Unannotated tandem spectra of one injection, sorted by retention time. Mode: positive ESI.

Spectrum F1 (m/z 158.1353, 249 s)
mz,intensity
158.133,100
156.160,20
156.138,17
143.123,11
142.117,31
141.959,17
140.108,19
129.116,11
128.158,6
128.106,63
126.086,25
122.915,8
122.147,10
122.090,18
114.091,53
111.966,17
106.989,12
101.079,21
97.991,21

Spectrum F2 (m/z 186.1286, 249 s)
mz,intensity
186.130,93
184.079,16
182.131,15
181.119,27
180.008,17
174.067,24
171.056,16
164.111,15
163.114,100
163.069,18
161.999,24
145.923,18
145.102,16
145.033,18
144.897,20
143.055,19
127.090,36
125.984,15
125.097,17
117.069,14
99.065,15
85.045,15

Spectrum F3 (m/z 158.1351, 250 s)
mz,intensity
158.137,100
156.138,10
156.098,10
154.120,14
144.104,6
142.144,13
142.123,31
141.954,6
129.108,7
128.958,4
128.108,49
123.094,10
115.975,5
115.101,6
114.090,10
112.077,10
100.084,10
97.991,5
75.897,7

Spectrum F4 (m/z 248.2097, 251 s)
mz,intensity
248.213,100
240.195,6
232.176,3
226.106,11
223.088,7
214.986,10
206.094,10
185.820,5
185.115,7
161.128,7
147.920,10
140.148,10
125.047,7
124.121,10
123.119,23
121.031,4

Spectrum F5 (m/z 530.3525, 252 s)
mz,intensity
530.350,100
516.284,9
455.277,7
381.166,7
367.243,7
255.178,7
236.087,9
224.122,8
212.207,8
189.119,8
183.045,8
181.079,8
161.115,7
161.069,7
148.106,13
147.098,23
131.070,7
118.084,8
104.081,8
103.077,19
89.077,8
89.060,8

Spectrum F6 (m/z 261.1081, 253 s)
mz,intensity
261.112,100
259.241,23
244.148,13
243.151,26
243.053,11
225.106,14
217.151,12
217.122,15
200.187,14
199.189,39
198.183,19
198.113,12
197.111,26
170.791,12
168.216,20
151.073,19
143.108,14
139.056,13
131.088,12
123.102,14
123.078,20
88.070,13

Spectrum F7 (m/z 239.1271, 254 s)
mz,intensity
239.124,60
231.089,24
221.198,31
216.083,36
209.118,27
202.050,33
195.060,32
164.071,36
163.071,100
155.066,44
150.831,32
149.105,24
145.064,27
140.047,27
122.992,27
117.954,31
111.046,26
109.100,27
106.034,25
105.034,26
94.035,25
81.914,25

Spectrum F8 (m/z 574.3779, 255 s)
mz,intensity
574.379,100
521.315,11
431.083,11
416.239,10
387.323,10
368.222,12
356.049,11
336.151,12
275.118,12
249.184,11
237.130,15
236.084,11
235.162,12
232.124,15
167.071,11
161.110,15
155.071,11
142.099,11
140.070,15
104.079,11
103.074,11
89.056,11

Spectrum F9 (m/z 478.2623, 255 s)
mz,intensity
478.264,100
476.220,17
476.121,16
457.239,20
433.200,19
422.014,15
358.307,16
355.232,17
350.214,16
346.064,14
339.103,15
291.006,17
265.130,16
251.143,16
239.096,14
183.131,14
177.118,16
143.112,15
143.096,14
139.110,14
139.075,20
110.066,15

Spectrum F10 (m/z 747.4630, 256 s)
mz,intensity
745.240,40
523.095,27
519.750,36
458.200,29
455.174,26
407.131,35
319.126,29
317.237,26
315.311,28
315.265,59
312.997,28
311.227,28
286.089,28
241.076,27
236.084,29
234.209,27
213.210,40
212.200,100
205.130,26
163.041,42
153.048,29
89.056,28

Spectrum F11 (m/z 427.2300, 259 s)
mz,intensity
427.236,100
425.243,20
425.233,20
418.205,19
411.181,19
384.228,19
369.202,25
326.157,20
325.120,18
320.132,20
277.216,19
277.084,19
273.058,19
265.105,20
211.089,33
165.042,19
163.112,22
163.067,20
151.078,25
147.124,24
145.100,19
127.076,36

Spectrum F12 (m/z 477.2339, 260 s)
mz,intensity
477.229,100
474.259,14
459.259,19
457.250,15
443.209,15
434.106,15
389.180,16
346.163,15
330.205,18
251.077,14
245.136,18
231.132,15
224.081,15
217.111,28
215.132,14
175.079,14
173.076,21
159.123,27
155.071,39
143.113,14
111.042,13
97.993,14

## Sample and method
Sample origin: Homo sapiens
MS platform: maXis
Sample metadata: material: skin swab, ring finger; clinical group: healthy; method: C18 reverse phase, ESI positive, maXis Impact HD; extract: ethanol-water (1:1)
Study: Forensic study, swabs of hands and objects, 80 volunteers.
